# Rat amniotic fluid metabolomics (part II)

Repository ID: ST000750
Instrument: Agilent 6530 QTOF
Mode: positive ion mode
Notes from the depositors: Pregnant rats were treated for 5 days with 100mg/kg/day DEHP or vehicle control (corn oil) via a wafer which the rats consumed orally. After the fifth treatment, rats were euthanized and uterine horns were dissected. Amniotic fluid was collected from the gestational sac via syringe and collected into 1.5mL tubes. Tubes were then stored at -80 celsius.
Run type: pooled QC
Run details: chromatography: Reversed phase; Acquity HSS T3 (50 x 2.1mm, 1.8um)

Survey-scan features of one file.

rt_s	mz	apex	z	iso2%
444	143.032	4.3e3	-	-
444	385.678	6.5e3	-	-
444	228.063	6.2e3	1	-
444	751.374	5.2e3	2	-
445	283.134	1.1e4	1	11
445	329.140	7.6e3	1	6
445	182.566	7.5e3	-	-
445	355.860	9.2e3	3	-
445	446.262	7.1e3	-	-
445	311.129	4.0e3	1	-
447	587.261	1.2e4	2	-
447	598.252	6.2e3	2	-
448	375.517	1.7e4	3	-
448	404.493	5.8e3	3	-
448	562.771	4.5e3	2	-
452	447.251	1.0e4	-	-
453	408.579	4.6e3	3	-
455	447.584	7.2e3	-	-
455	167.103	6.1e3	1	-
456	538.785	1.9e4	2	-
456	329.669	4.1e3	2	-
456	372.175	3.9e3	3	-
456	549.776	9.1e3	2	-
456	353.523	8.3e3	3	-
458	147.057	7.0e3	-	-
459	409.530	4.2e3	-	-
460	211.144	1.2e4	1	-
460	362.242	4.7e3	1	-
466	244.137	2.1e4	2	-
466	334.691	1.4e4	2	-
468	501.580	4.7e3	3	-
471	407.189	1.2e4	1	6
472	513.611	5.4e3	-	-
473	419.705	1.3e4	2	-
473	419.955	1.3e4	-	-
473	559.270	5.5e3	3	-
473	211.144	6.8e3	1	-
474	239.092	5.0e3	-	-
475	450.743	1.5e4	2	-
476	256.110	2.3e4	1	31
